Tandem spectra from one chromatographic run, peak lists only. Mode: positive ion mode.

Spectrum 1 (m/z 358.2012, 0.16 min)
341.0946[100%] 256.9644[84%] 358.2031[21%] 229.0389[5%] 313.1433[5%] 152.0614[4%] 98.9763[3%]

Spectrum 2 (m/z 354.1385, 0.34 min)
131.0282[100%] 247.1068[32%] 337.0991[12%] 189.0679[11%] 59.0492[8%] 265.1172[4%] 337.1719[3%]

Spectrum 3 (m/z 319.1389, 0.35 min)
302.1028[100%] 256.0979[79%] 255.1124[43%] 301.1181[41%] 283.1050[30%] 131.0362[29%] 113.0609[27%] 214.0899[20%] 200.1068[16%] 228.0974[16%] 284.0980[16%] 241.1034[14%] 227.1164[14%] 301.1495[10%] 188.0669[10%] 139.0479[10%] 240.0908[9%] 213.0959[9%] 184.1053[9%] 162.0513[8%] 242.0850[8%] 167.0770[6%] 166.0469[6%] 210.0882[6%] 277.1750[6%] 273.1247[5%] 154.0675[5%] 223.0750[5%]

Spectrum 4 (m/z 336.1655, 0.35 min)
113.0599[100%] 336.1658[84%] 319.1378[82%] 131.0338[73%] 247.1176[17%] 59.0517[10%] 55.0204[9%] 177.0444[7%] 319.0708[6%] 162.1057[5%] 254.0257[4%] 101.0606[3%] 253.1647[3%]

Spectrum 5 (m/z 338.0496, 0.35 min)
278.1881[100%] 220.0351[90%] 254.9813[58%] 255.1346[58%] 255.9965[48%] 177.0404[43%] 186.9952[33%] 174.0525[32%] 235.1746[31%] 296.1899[28%] 254.1774[26%] 338.0517[22%] 321.1465[22%] 131.0277[21%] 162.0518[21%] 280.0573[20%] 270.0092[20%] 221.9166[18%] 113.0570[17%] 303.2367[14%] 222.1106[12%] 88.0658[11%] 174.0358[11%] 174.0091[8%] 255.9807[6%] 112.9002[4%] 96.9216[4%]

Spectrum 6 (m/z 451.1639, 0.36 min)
286.9705[100%] 204.9673[46%] 451.1674[42%] 186.9954[11%] 284.9722[11%] 122.9629[10%] 368.9773[9%] 202.9674[8%] 433.1560[8%] 268.9973[7%] 395.1029[6%] 286.9294[5%] 277.1581[5%] 331.1308[5%] 369.0842[4%] 390.9459[4%] 244.9539[4%] 218.9433[4%] 387.1945[4%] 377.0843[4%] 120.9658[4%] 136.9400[4%] 391.1878[4%] 391.0963[3%] 249.1305[3%] 104.9938[3%]

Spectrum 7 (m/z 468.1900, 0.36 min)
451.1677[100%] 395.0984[30%] 468.1844[25%] 268.9956[20%] 331.1296[18%] 433.3129[17%] 244.9544[17%] 451.3310[16%] 303.9519[14%] 138.9381[14%] 140.0692[12%] 302.9506[11%] 245.9550[10%] 377.0843[10%] 221.9510[9%] 415.3036[8%] 304.1347[8%] 387.1985[8%] 202.9659[7%] 385.9318[7%] 408.1145[7%] 385.9146[7%] 283.1705[6%] 186.9950[6%] 433.1572[6%] 386.0649[6%] 285.9767[5%] 231.0651[5%]

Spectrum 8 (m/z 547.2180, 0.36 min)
300.9477[100%] 284.9731[87%] 464.9536[84%] 382.9482[48%] 136.9399[47%] 448.9797[46%] 218.9435[42%] 202.9689[38%] 366.9773[13%] 120.9663[8%] 186.9948[5%] 268.9994[5%]

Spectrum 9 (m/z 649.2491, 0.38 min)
649.2477[100%] 299.1366[21%] 589.1165[11%] 301.1155[8%] 631.2460[8%] 550.9774[7%] 513.2115[7%] 300.9411[6%] 316.9239[6%] 292.8734[6%] 588.9677[5%] 429.1712[5%] 484.9555[5%] 551.1616[5%] 136.9396[5%] 218.9424[5%] 331.1290[4%] 319.1262[4%] 284.9741[4%] 359.1216[4%] 231.1042[4%] 631.2214[4%] 318.9197[4%] 538.8749[4%] 531.2128[4%] 341.1102[3%] 588.8940[3%] 484.8903[3%]

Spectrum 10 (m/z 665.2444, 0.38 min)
665.2515[100%] 647.2404[24%] 315.1353[18%] 605.2368[17%] 605.1150[14%] 529.1999[13%] 587.2123[12%] 629.2268[10%] 443.1389[9%] 333.1068[9%] 316.9180[9%] 315.0983[8%] 300.9467[8%] 443.1586[8%] 461.1486[8%] 627.2158[6%] 299.1382[5%] 292.8786[5%] 547.2065[5%] 136.9380[5%] 566.9438[5%] 298.1054[5%] 567.3003[4%] 269.0008[4%] 545.0575[4%] 605.2864[4%] 530.1901[4%] 424.9388[4%]

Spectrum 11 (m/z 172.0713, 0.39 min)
128.0403[100%] 82.0506[29%] 111.0392[5%] 56.0383[3%]

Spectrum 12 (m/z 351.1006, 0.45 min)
351.0986[100%] 269.1374[14%] 268.9980[13%] 186.9956[6%] 197.1288[5%] 104.9910[5%] 252.9142[2%] 269.0355[2%] 155.0808[2%] 292.1519[2%] 253.1657[1%] 165.0680[1%] 291.0660[1%] 250.1621[1%] 333.2226[1%] 138.9359[1%] 136.9450[1%] 291.0842[1%] 269.1065[1%] 268.8356[1%] 268.1580[1%] 160.9021[1%]

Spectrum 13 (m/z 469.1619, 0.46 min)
469.1584[100%] 452.1668[13%] 409.1631[10%] 396.1053[2%] 421.1773[2%] 331.1324[2%] 371.0988[2%] 416.3047[2%] 452.3398[1%] 409.0471[1%] 410.1668[1%] 83.0599[1%] 332.1363[1%] 410.1754[1%] 388.1962[1%] 349.1347[1%] 416.3248[1%] 378.1026[1%] 371.0179[1%] 371.1608[1%] 433.3105[1%] 403.1553[1%]

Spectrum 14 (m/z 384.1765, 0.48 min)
384.1817[100%] 367.2694[60%] 349.2407[18%] 366.3010[13%] 117.0886[11%] 100.1120[10%] 59.0563[6%] 88.1156[6%] 367.2173[6%] 326.2808[5%] 322.2448[5%] 210.1176[4%] 331.2750[4%] 320.1383[4%] 285.1237[4%] 210.0962[3%] 367.1965[3%] 349.1490[3%] 150.0315[3%] 323.9370[3%] 133.0788[3%] 129.0634[2%] 288.9388[2%] 89.0616[2%] 233.1797[2%] 97.0779[2%] 85.0311[2%]

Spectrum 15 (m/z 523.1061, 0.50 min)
425.1368[100%] 523.1077[21%] 137.0680[5%] 285.1154[4%]

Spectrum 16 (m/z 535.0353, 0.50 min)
535.0360[100%] 453.1709[27%] 302.9895[15%] 348.9792[14%] 188.0746[8%] 347.9684[6%] 301.9812[5%] 293.9605[4%] 425.1689[4%] 183.9524[2%] 260.9812[2%] 463.9970[2%] 491.0634[1%] 518.2471[1%] 363.1682[1%] 349.9812[1%] 142.0703[1%] 276.9397[1%] 437.1931[1%] 452.9157[1%] 300.9879[1%] 259.9720[1%] 414.9493[1%] 431.1354[1%]

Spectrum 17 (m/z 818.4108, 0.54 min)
415.2118[100%] 432.2386[48%] 387.1810[28%] 818.4113[25%] 404.2074[17%] 119.0860[11%] 281.1386[6%] 135.0806[3%]

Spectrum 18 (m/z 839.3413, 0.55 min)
453.1681[100%] 425.1372[27%] 839.3418[14%]

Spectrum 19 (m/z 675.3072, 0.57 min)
437.1935[100%] 675.3137[16%] 416.2167[7%] 438.2022[6%] 425.1423[4%]

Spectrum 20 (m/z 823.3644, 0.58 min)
437.1949[100%] 823.3675[30%] 409.1635[24%]

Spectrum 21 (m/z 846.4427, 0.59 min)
415.2115[100%] 432.2382[50%] 846.4412[17%] 281.1393[15%] 119.0859[15%] 135.0808[7%] 397.2025[5%] 295.1187[5%]

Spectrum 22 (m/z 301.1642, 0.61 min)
180.9776[100%] 284.1694[40%] 214.1577[33%] 113.0615[23%] 266.2186[21%] 240.9843[17%] 132.9370[16%] 284.1955[15%] 245.0647[14%] 284.1109[11%] 284.3019[11%] 147.0210[11%] 123.1174[7%] 227.1201[7%] 55.0202[6%] 211.1007[6%] 185.1338[6%] 164.1505[6%] 109.1068[5%] 57.0793[3%] 212.0851[3%]

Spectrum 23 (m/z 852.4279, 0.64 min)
437.1943[100%] 438.1987[96%]

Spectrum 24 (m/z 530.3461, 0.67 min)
116.1444[100%] 116.1072[43%] 415.2165[12%] 119.0875[11%] 513.3660[10%] 98.0981[6%] 133.0853[6%] 415.2536[6%] 470.1585[5%] 88.1139[5%] 115.0857[5%] 100.1136[4%] 281.1376[4%] 513.3469[4%] 88.0757[3%] 341.1090[3%]

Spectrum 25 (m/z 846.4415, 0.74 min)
415.2123[100%] 432.2394[30%] 846.4441[12%] 119.0863[11%] 281.1398[11%] 135.0812[4%] 397.2031[3%]

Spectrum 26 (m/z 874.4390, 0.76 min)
460.2704[100%] 415.2123[45%] 443.2068[13%] 119.0859[5%]

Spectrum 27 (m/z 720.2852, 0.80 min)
306.0821[100%] 720.2838[83%] 275.0388[67%] 158.9759[7%]

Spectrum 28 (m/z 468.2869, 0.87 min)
468.2872[100%] 451.1642[35%] 100.1130[28%] 395.1026[11%] 331.1323[7%] 184.0723[6%] 451.3556[4%] 283.1735[4%] 433.1523[4%] 433.3380[4%] 239.1488[4%] 377.0923[4%] 432.3522[4%] 387.1910[3%] 387.3298[3%] 83.0877[2%] 415.3161[2%] 133.0865[2%] 175.0192[2%] 321.0317[1%] 195.1273[1%] 89.0611[1%] 451.3297[1%] 450.3058[1%]

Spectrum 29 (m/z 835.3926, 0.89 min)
421.2170[100%] 437.1951[46%]

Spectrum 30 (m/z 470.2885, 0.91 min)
453.3486[100%] 327.2032[33%] 74.0982[29%] 389.3451[22%] 100.1134[22%] 417.3421[17%] 435.3407[16%] 133.0859[14%] 89.0612[8%] 259.2242[7%] 429.1621[7%] 425.3761[7%] 453.1765[6%] 102.1286[6%] 371.2031[6%] 409.3109[5%] 279.2322[5%] 399.3243[5%] 397.1103[5%] 177.1108[5%] 313.1177[5%] 434.3665[5%] 416.3578[5%] 88.1132[4%] 417.3085[4%] 71.0861[3%] 371.3323[3%] 119.0863[3%]

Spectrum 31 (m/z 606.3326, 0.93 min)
606.3326[100%] 451.1658[40%] 550.2723[19%] 100.1134[5%] 395.1015[4%] 433.1577[3%] 387.1927[2%] 331.1309[2%]

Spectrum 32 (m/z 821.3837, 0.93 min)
407.1833[100%] 437.1942[88%] 821.3849[57%]

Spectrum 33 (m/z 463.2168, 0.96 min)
463.2114[100%] 433.1901[14%] 59.0631[10%] 403.2267[7%] 418.2325[7%] 422.1760[6%] 418.2092[6%] 341.0106[5%] 419.2518[5%] 121.0942[5%] 227.0218[4%] 120.0885[3%] 59.0754[3%] 83.0496[3%] 257.0321[3%] 422.2252[3%] 417.3237[2%] 340.8816[2%] 119.0879[2%] 445.3327[2%] 124.1193[1%] 147.0196[1%] 121.0890[1%] 417.2199[1%] 100.1089[1%] 399.3172[1%]

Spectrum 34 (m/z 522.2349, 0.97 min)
449.1512[100%] 393.0876[36%] 505.2242[32%] 337.0230[9%] 260.9934[4%] 105.0701[4%] 437.1975[4%] 265.1066[4%] 385.1679[3%]

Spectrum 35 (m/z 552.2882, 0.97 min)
552.2899[100%] 451.1669[90%] 395.1065[31%] 535.3998[29%] 517.3903[15%] 331.1299[9%] 496.2209[9%] 377.0897[9%] 433.1499[9%] 499.3840[7%] 387.1920[7%] 339.0424[7%] 313.1140[4%] 403.2758[4%] 453.3789[4%]

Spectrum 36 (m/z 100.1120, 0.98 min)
55.0576[100%] 83.0877[70%] 100.1141[61%] 53.0426[4%]

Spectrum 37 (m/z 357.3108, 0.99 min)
59.0622[100%] 357.3091[91%] 284.1137[28%] 340.1733[27%] 340.2246[16%] 227.0453[11%] 340.1963[10%] 100.1104[6%] 119.0842[5%] 283.1089[5%] 240.1593[5%] 88.1149[5%] 253.1455[4%] 340.3652[3%] 190.9483[3%] 186.1292[3%] 322.2932[3%] 275.1378[3%]

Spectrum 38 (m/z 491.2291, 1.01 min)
491.2354[100%] 431.2490[24%] 473.3454[21%] 455.3662[16%] 473.3667[14%] 432.2143[14%] 431.1655[12%] 403.3598[12%] 437.3431[10%] 59.0628[9%] 311.1835[8%] 100.1160[5%] 385.3486[5%] 413.3383[5%] 431.2068[5%] 408.2186[5%] 371.2179[5%] 387.2639[5%] 263.1364[4%] 371.2527[4%] 289.1477[3%] 413.2286[3%] 370.9211[3%] 329.2644[3%] 317.2478[3%] 293.2362[3%] 449.2466[2%] 430.8407[2%]

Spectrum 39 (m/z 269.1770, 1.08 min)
100.9887[100%] 98.9846[91%] 269.1765[64%] 213.1142[33%] 157.0506[25%] 156.0501[13%] 212.1138[12%] 155.0483[8%] 80.9735[4%] 57.0709[4%] 99.9880[3%] 252.1880[3%] 82.9799[3%]

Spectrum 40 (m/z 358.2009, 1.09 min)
341.0949[100%] 358.2005[57%] 256.9632[51%] 173.1330[16%] 313.1488[12%] 205.0846[11%] 119.0841[10%] 341.1966[7%] 149.0212[6%] 191.1421[6%] 228.0900[5%] 91.0550[4%] 323.2620[4%] 309.2086[4%] 341.1723[3%] 59.0625[3%]

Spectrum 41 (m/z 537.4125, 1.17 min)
537.4186[100%] 520.2415[79%] 502.3960[49%] 519.4068[39%] 520.4098[37%] 501.3948[28%] 450.1550[15%] 394.0934[14%] 105.0704[10%] 466.3736[10%] 237.1520[9%] 389.3388[9%] 393.0902[9%] 238.1525[7%] 465.3705[7%] 406.3044[7%] 400.1759[6%] 184.0717[6%] 519.3702[6%] 406.3760[6%] 133.0637[6%] 484.3809[5%] 483.3921[5%] 477.1491[5%] 279.2313[5%] 123.0935[5%] 405.3002[4%] 399.1796[4%]

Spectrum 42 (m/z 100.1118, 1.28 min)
55.0578[100%] 83.0875[76%] 100.1138[69%] 53.0422[5%]

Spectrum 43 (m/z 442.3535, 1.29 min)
442.3529[100%] 397.2004[38%] 263.1279[8%] 119.0836[7%] 100.1137[4%] 133.0641[4%] 85.0299[3%] 135.0801[3%] 233.1200[3%] 88.1111[2%] 425.3295[2%] 157.1008[2%] 275.1335[1%] 207.1060[1%] 245.1228[1%] 59.0604[1%]

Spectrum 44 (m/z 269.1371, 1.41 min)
227.1458[100%] 139.0047[92%] 210.1730[60%] 269.1390[60%] 252.1677[48%] 228.0544[46%] 213.1085[44%] 182.1020[41%] 195.0796[32%] 157.0116[28%] 252.1990[24%] 111.0082[24%] 213.1229[22%] 85.0328[21%] 141.1264[18%] 137.0632[18%] 125.0688[17%] 100.9924[15%] 98.9862[15%] 209.1249[11%] 167.0807[10%] 141.0635[9%] 100.1156[8%] 68.9971[6%]

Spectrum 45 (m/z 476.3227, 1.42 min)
476.3210[100%] 431.1761[70%] 74.0979[66%] 459.2782[8%] 375.1144[5%] 393.2317[3%] 223.0497[3%] 423.3274[2%]

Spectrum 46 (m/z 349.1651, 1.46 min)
349.1674[100%] 267.1631[39%] 296.9168[5%] 308.1931[5%] 332.0099[4%] 307.1452[4%] 289.1545[4%] 331.9548[4%] 314.9212[3%] 113.0605[3%] 307.1758[3%] 265.1664[3%] 313.1625[2%] 271.9473[2%] 314.2452[2%] 114.0601[2%] 176.9889[2%] 332.2656[1%] 266.1580[1%] 266.1091[1%] 289.2095[1%] 195.1188[1%] 149.0237[1%] 331.2129[1%]

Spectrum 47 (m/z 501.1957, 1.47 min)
501.2008[100%] 459.1914[50%] 283.0858[11%] 357.1585[11%] 223.0273[9%] 297.1004[9%] 458.2380[6%] 99.0922[5%] 269.0323[4%] 441.1732[3%] 301.0943[3%] 255.0895[2%] 225.0424[2%] 357.1257[2%] 399.1641[2%] 283.0475[2%] 442.2792[2%] 343.1093[2%] 299.1115[2%] 241.0405[2%] 375.1717[2%] 211.0271[1%]

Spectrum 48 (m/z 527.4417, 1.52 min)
527.4392[100%] 59.0626[22%] 482.2568[5%] 467.1479[4%] 386.2747[4%] 492.3689[4%] 104.1122[3%] 485.1688[2%] 474.3673[2%] 426.1313[2%] 425.2112[2%] 133.0853[2%] 510.2992[2%] 125.1119[2%] 483.1827[2%] 113.0949[2%] 184.0641[1%] 312.1169[1%] 184.0727[1%] 184.0861[1%] 510.3199[1%] 510.3932[1%]

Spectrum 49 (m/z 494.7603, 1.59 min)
435.1774[100%] 229.0018[60%] 477.2134[53%] 478.2288[34%] 477.1926[30%] 477.2345[29%] 184.0735[27%] 88.1126[22%] 379.1178[21%] 165.0285[18%] 100.1153[15%] 436.1994[14%] 375.1820[13%] 436.1715[12%] 476.3919[11%] 473.2503[7%] 431.1968[7%] 284.1574[6%] 454.1841[4%]

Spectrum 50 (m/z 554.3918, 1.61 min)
496.3391[100%] 184.0731[13%] 554.3934[13%] 478.3293[8%]

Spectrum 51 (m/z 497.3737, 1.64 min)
184.0733[100%] 479.3329[66%] 185.0760[37%] 104.1078[25%] 105.1109[8%] 314.2783[8%] 124.9999[8%] 86.0974[5%] 495.7624[4%] 420.2580[4%]

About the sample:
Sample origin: Homo sapiens
Sample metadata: method: reversed-phase LC-MS, positive mode, QTOF; material: plasma; clinical group: scleroderma with PAH; treatment: peak exercise
Data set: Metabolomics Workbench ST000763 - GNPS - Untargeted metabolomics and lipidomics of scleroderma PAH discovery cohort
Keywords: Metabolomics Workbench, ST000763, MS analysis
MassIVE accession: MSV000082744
